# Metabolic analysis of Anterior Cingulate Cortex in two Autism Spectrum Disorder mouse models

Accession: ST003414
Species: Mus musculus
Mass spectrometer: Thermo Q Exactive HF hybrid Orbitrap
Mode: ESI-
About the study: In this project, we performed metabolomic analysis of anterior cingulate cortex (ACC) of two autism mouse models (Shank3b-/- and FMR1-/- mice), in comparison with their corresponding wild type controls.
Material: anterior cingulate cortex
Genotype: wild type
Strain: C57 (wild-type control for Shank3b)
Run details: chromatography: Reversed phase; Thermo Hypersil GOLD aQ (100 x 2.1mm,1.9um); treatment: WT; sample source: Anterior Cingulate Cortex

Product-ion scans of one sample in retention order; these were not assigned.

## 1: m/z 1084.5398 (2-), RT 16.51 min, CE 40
strong (>30%): 290.089 1544.857 1545.860 917.483 623.198 1546.882 332.099 163.533 560.677 344.557

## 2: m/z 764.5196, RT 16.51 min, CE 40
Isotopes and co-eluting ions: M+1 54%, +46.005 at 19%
strong (>30%): 303.233 281.249 227.202 255.234
medium (5-30%): 690.511 78.959 764.520 59.014 478.292 140.013

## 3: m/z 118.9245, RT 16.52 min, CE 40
strong (>30%): 118.925
medium (5-30%): 101.924
weak (<5%): 99.926 102.038

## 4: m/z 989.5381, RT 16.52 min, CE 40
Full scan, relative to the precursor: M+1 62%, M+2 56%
strong (>30%): 501.092
medium (5-30%): 745.309 302.277 727.299 669.544 172.936 382.268 462.819 91.105

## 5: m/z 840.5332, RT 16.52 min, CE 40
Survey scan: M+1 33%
strong (>30%): 302.296 255.233 327.234 78.959 685.498 189.958 790.535 215.196 288.900 126.095

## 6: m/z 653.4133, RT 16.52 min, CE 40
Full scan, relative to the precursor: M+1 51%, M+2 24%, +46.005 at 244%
strong (>30%): 409.191 302.274 653.413 302.315
medium (5-30%): 464.732 412.360 52.010

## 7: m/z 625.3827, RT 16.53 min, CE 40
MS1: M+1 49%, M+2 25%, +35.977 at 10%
strong (>30%): 381.160 363.149
medium (5-30%): 625.382 365.130 210.956
weak (<5%): 302.286 381.103 381.217

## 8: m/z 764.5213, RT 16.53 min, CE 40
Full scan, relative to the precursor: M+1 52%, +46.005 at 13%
strong (>30%): 303.233 281.250 227.202 255.234
medium (5-30%): 764.525 78.959 690.511 59.014 478.293 140.012

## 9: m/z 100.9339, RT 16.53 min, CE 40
strong (>30%): 99.926 101.061 100.934
medium (5-30%): 100.926

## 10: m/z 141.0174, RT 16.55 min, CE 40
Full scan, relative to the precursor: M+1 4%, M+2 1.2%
strong (>30%): 59.014
medium (5-30%): 106.586 60.103 58.098

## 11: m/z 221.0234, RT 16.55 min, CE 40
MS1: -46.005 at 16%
strong (>30%): 221.024
medium (5-30%): 89.002
weak (<5%): 177.017 203.014 172.951 101.136

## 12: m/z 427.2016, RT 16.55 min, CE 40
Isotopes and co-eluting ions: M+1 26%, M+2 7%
strong (>30%): 182.979 168.964 395.176
medium (5-30%): 427.198 363.150 302.303 203.061 261.069 73.072

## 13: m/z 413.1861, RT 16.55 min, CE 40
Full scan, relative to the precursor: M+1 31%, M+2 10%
strong (>30%): 168.963
medium (5-30%): 154.948 302.283 413.185 186.974
weak (<5%): 381.162 302.319 175.804 215.213 106.061

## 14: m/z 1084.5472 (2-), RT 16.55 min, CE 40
strong (>30%): 1544.841 290.089 302.311 1545.855 302.269 917.980 623.192 917.491 1163.528 332.095

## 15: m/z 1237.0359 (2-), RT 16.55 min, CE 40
strong (>30%): 1237.043 290.090
medium (5-30%): 581.179 1229.038 307.655 1492.125 915.572 175.953 195.498

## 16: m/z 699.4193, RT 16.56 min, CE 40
strong (>30%): 281.249 302.309 255.234 78.959
medium (5-30%): 302.266 455.140 395.178 417.241 152.996 587.937

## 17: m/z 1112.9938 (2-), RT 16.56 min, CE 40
strong (>30%): 1112.994 290.088
medium (5-30%): 1935.872 332.100 1151.278 1934.904 1083.491 302.274 584.509 163.369

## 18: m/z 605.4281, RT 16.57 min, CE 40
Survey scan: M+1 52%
strong (>30%): 302.300 573.400 361.205 605.425 591.411 357.762
medium (5-30%): 179.852 101.137

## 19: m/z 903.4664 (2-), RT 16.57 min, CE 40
strong (>30%): 903.461 302.279 290.089
medium (5-30%): 302.320 1516.838 1517.816 790.520 470.386 905.053 896.433

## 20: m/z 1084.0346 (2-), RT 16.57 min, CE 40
strong (>30%): 1544.863 290.089 917.980 1545.860 917.478 1546.874 623.196
medium (5-30%): 1086.130 1172.302 332.102

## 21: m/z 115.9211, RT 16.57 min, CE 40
strong (>30%): 115.921 99.926
weak (<5%): 100.926

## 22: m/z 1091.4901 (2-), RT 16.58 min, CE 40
strong (>30%): 1091.489 290.088
medium (5-30%): 1892.908 1893.861 637.104 638.104 1891.877 1544.868
weak (<5%): 346.009 1601.810

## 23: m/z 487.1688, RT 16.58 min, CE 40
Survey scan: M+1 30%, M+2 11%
strong (>30%): 487.168
medium (5-30%): 455.142 302.300 370.424 228.929

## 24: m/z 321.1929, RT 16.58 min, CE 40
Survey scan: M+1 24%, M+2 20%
strong (>30%): 321.193 303.182 76.970
medium (5-30%): 134.995 94.981 108.048 205.223 235.218

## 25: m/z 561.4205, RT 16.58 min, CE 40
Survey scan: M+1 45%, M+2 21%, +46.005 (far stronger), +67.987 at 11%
strong (>30%): 561.418
medium (5-30%): 434.702 90.228 268.342 50.526 130.518 105.666 62.087 113.828 74.846

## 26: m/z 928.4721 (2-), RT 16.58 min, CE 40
strong (>30%): 302.301 290.089 312.068 1521.970 566.511
medium (5-30%): 222.787 141.016 166.231

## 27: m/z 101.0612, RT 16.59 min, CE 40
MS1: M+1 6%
strong (>30%): 101.061
weak (<5%): 68.998

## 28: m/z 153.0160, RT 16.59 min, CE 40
strong (>30%): 133.010
medium (5-30%): 153.016 78.959
weak (<5%): 134.009

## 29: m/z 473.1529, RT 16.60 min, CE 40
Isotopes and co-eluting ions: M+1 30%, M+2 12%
strong (>30%): 473.153
medium (5-30%): 228.930 423.120 270.920 168.803 403.887 455.142 101.141

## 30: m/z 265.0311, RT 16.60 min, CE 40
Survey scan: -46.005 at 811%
strong (>30%): 133.009 131.014 265.030
medium (5-30%): 221.024 96.961 83.119

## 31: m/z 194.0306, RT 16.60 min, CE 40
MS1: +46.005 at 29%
strong (>30%): 130.017 162.028 131.014 101.134 114.894

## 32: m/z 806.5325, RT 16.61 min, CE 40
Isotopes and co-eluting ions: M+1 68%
strong (>30%): 302.294 283.264 78.959 255.233 343.226 194.877 456.175 588.975 364.947 59.015

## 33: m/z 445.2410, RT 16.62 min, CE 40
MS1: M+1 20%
strong (>30%): 445.243 302.290
medium (5-30%): 162.069 176.102 177.091

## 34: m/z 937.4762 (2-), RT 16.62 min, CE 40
strong (>30%): 937.481
medium (5-30%): 676.554 1104.525 241.561

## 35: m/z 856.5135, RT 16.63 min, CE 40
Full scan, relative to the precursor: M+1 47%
strong (>30%): 78.959 856.506 152.996 302.289 283.264

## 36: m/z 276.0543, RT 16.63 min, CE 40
strong (>30%): 131.014 130.018 276.054 144.033 145.030 232.047
medium (5-30%): 149.134 151.044

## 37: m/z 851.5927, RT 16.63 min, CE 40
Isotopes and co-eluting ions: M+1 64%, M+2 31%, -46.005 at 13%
strong (>30%): 607.370 851.588
medium (5-30%): 255.234 363.149 430.809 591.337 492.710 701.017 428.227 75.949

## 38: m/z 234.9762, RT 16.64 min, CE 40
strong (>30%): 59.014
medium (5-30%): 207.953
weak (<5%): 148.940 234.977 190.988

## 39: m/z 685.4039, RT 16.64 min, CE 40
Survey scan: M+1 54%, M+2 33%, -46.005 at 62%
strong (>30%): 381.160 625.381 363.152
medium (5-30%): 423.116 302.281 365.127 441.129 485.760 459.143 445.480

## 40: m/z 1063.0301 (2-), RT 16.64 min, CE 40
strong (>30%): 290.089 917.984 917.480 1544.864 1545.871 918.480
medium (5-30%): 581.185 1546.861 154.052 291.093

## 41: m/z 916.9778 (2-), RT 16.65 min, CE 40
strong (>30%): 916.975 290.089
medium (5-30%): 1544.866 1543.864 1545.860 126.056 142.051 291.091 154.051 138.057

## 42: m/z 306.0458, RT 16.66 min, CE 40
strong (>30%): 174.025 288.036 175.021
medium (5-30%): 130.018 131.015 306.047 302.298 262.041 73.072 294.067

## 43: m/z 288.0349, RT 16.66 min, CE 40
strong (>30%): 288.036
medium (5-30%): 218.071 212.176 74.893

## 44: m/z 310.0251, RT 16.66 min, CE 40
strong (>30%): 302.297 292.014
medium (5-30%): 53.063 116.106

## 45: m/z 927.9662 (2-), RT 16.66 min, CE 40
strong (>30%): 283.265 312.072 927.971 210.040 290.087 470.150 302.304 330.079 378.412 353.896

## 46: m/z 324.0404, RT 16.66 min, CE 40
strong (>30%): 158.498 199.100 107.277 232.451 189.176 144.160 56.189 53.845

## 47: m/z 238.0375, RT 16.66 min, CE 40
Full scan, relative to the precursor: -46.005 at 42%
strong (>30%): 59.014
medium (5-30%): 60.017 93.974 156.989

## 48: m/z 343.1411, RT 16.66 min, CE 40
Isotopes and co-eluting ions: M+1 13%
strong (>30%): 343.140 177.903
medium (5-30%): 131.076 189.208

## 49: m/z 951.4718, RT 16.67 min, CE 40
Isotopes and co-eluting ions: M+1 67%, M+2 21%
strong (>30%): 78.959 951.473 283.266
medium (5-30%): 152.996 302.273 554.200 302.312 581.213 155.022 230.151

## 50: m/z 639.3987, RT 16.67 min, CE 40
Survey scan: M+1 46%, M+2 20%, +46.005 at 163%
strong (>30%): 395.175 363.150
medium (5-30%): 639.404
weak (<5%): 379.145 386.760 174.933 146.180

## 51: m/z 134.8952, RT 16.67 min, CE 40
strong (>30%): 134.895
weak (<5%): 120.977 99.926 93.035 91.987 94.875 115.060

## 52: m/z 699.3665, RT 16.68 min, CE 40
strong (>30%): 281.251 699.359 255.234 302.271 395.176 302.309 455.141
medium (5-30%): 78.959 423.116

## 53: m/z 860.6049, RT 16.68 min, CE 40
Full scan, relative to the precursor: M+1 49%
strong (>30%): 302.285 281.249 78.959
medium (5-30%): 184.168 544.697 92.091 347.103

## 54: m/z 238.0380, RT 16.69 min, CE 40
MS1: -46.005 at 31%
strong (>30%): 59.014
medium (5-30%): 60.017 196.967 50.995 50.041

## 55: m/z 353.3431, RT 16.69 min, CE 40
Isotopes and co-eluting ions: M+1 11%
strong (>30%): 353.345
medium (5-30%): 302.278 221.015 258.088 167.009

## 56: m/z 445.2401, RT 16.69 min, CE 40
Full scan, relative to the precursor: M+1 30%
strong (>30%): 445.241
medium (5-30%): 302.286 374.075 289.354

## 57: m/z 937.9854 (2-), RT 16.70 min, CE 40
strong (>30%): 302.290 272.078 722.766 505.006 385.727
medium (5-30%): 171.904

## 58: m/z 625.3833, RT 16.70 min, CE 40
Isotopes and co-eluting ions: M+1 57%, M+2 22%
strong (>30%): 381.160 363.149
medium (5-30%): 625.382 365.127 210.957
weak (<5%): 609.348 494.064 295.149 177.811 578.110

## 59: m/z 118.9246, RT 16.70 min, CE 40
strong (>30%): 118.925
weak (<5%): 99.926 101.131 101.925

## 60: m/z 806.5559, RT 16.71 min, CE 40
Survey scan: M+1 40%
strong (>30%): 78.959 255.234 253.217 283.266 96.133 302.284
medium (5-30%): 732.511 460.802

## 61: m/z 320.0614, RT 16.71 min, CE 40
strong (>30%): 302.270 302.310 302.051 296.981

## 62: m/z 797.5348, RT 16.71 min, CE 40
strong (>30%): 302.308 797.525 303.236 152.997 149.115 199.180 365.425 727.309 73.068 78.959

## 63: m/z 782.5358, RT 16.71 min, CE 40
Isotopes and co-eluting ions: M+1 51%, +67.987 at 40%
strong (>30%): 302.281 782.531 283.265
medium (5-30%): 277.159 393.321 390.381 397.696 334.153 146.894

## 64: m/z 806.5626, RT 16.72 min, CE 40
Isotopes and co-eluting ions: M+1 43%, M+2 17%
strong (>30%): 255.234 78.959 253.217 302.286 283.263
medium (5-30%): 78.008 155.928 103.864

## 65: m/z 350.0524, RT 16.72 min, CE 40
strong (>30%): 218.031 219.029 332.041 257.963 176.041

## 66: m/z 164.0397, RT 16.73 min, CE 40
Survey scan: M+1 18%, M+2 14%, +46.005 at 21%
strong (>30%): 144.033
medium (5-30%): 56.100 77.060 121.609 51.096

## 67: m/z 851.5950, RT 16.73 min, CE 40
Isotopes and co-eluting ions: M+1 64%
strong (>30%): 302.299 607.370 851.591 149.126 78.959
medium (5-30%): 497.353 162.073 430.751

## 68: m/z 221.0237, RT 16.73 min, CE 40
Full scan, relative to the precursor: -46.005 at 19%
strong (>30%): 221.024
medium (5-30%): 89.003
weak (<5%): 87.007 203.013 177.017

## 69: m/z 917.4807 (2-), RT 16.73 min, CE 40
strong (>30%): 917.480
medium (5-30%): 290.089 1544.868 1545.865 154.051 142.051
weak (<5%): 126.057 1543.871 291.092 138.056

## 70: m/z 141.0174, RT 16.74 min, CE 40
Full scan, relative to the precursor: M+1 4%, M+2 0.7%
strong (>30%): 59.014
medium (5-30%): 124.562 119.339

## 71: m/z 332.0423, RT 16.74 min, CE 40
strong (>30%): 332.043 314.031 288.036
medium (5-30%): 255.814 79.878 109.070 201.101 93.988

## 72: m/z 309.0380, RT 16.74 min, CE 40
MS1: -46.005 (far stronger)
strong (>30%): 302.291
medium (5-30%): 291.027 177.017 152.988 224.915

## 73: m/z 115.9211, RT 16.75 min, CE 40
strong (>30%): 115.921 99.926
weak (<5%): 100.926

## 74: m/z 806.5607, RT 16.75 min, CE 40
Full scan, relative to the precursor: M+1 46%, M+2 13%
strong (>30%): 302.288 255.234 78.959 253.220 616.724
medium (5-30%): 671.460 111.131 190.047 71.995

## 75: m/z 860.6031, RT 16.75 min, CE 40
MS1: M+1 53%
strong (>30%): 302.280 78.959 281.249
medium (5-30%): 388.932 730.219 205.873 243.890

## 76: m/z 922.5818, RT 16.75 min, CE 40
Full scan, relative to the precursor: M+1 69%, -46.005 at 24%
strong (>30%): 141.017
medium (5-30%): 578.829 463.139 731.584 101.140 240.089 84.993

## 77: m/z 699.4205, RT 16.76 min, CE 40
strong (>30%): 281.251 302.297 264.919 130.994

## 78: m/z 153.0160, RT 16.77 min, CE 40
strong (>30%): 133.010
medium (5-30%): 153.016 78.960
weak (<5%): 80.964 112.858

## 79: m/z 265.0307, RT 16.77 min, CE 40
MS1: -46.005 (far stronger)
strong (>30%): 133.009 265.031
medium (5-30%): 131.014 221.023 247.020 132.013
weak (<5%): 59.014 236.772 61.930

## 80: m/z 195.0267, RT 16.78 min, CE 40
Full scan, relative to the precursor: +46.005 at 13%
strong (>30%): 131.014 132.013 59.014 133.010 177.017 175.022 163.025
medium (5-30%): 176.217 129.903

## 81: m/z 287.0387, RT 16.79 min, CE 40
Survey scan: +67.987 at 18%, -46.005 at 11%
strong (>30%): 287.039
medium (5-30%): 195.701 72.390 177.266 59.838 67.001 197.113

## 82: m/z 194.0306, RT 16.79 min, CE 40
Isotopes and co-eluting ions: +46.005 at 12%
strong (>30%): 130.018 131.014 59.014 176.021 124.986 173.799 174.026

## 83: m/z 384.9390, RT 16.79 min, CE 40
strong (>30%): 59.014
medium (5-30%): 187.955 101.135 129.902 57.934

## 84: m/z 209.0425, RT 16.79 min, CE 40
strong (>30%): 59.014 178.912 112.070 162.817 167.816

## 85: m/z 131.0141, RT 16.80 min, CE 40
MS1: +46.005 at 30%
strong (>30%): 131.014 115.921
medium (5-30%): 55.867

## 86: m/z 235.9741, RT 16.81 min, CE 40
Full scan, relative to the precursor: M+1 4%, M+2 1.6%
strong (>30%): 59.014
medium (5-30%): 191.985
weak (<5%): 235.974 208.951 60.017

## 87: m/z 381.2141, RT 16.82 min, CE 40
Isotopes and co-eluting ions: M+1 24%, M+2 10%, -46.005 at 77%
strong (>30%): 59.014 302.305
medium (5-30%): 83.965 168.994 303.184 156.129 110.880

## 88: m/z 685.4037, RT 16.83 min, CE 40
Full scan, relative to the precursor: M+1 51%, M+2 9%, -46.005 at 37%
strong (>30%): 302.306 302.272 381.160 495.270 84.036 655.411

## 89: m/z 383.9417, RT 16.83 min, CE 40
strong (>30%): 59.014 235.973
medium (5-30%): 58.063 92.870 208.205 193.962 136.828 177.227

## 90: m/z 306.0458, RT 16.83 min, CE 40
strong (>30%): 288.035 174.025 175.021
medium (5-30%): 306.045 131.014 130.018 262.038 244.028 289.031
weak (<5%): 218.032

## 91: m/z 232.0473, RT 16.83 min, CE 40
strong (>30%): 232.047
medium (5-30%): 59.014
weak (<5%): 87.007 143.925 101.136 71.088 73.945

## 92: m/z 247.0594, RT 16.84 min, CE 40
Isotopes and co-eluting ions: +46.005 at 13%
strong (>30%): 247.060 115.021 142.926
medium (5-30%): 144.924

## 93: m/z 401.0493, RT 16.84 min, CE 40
strong (>30%): 383.038 59.014 60.008
medium (5-30%): 95.253 94.226 88.594

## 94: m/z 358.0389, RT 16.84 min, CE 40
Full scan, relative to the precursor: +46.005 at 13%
strong (>30%): 358.039 314.031
medium (5-30%): 197.500 129.890 235.471 50.806

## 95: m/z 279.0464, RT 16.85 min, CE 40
strong (>30%): 133.010
medium (5-30%): 279.046 131.014 72.952

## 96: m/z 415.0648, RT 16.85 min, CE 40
strong (>30%): 383.041 397.054 302.287 184.963 129.897 297.253 90.078 52.921

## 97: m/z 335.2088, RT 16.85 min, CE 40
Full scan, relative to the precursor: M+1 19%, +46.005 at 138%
strong (>30%): 335.209 303.182
medium (5-30%): 314.984 188.049 71.896

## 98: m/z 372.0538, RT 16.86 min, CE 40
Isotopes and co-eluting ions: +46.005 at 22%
strong (>30%): 372.056
medium (5-30%): 59.014 328.049 308.892

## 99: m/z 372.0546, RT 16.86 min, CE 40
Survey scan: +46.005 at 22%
strong (>30%): 372.054 59.014 196.812 341.984 358.038 352.029

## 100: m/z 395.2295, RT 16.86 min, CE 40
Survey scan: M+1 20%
strong (>30%): 59.014 149.112 302.293 348.705
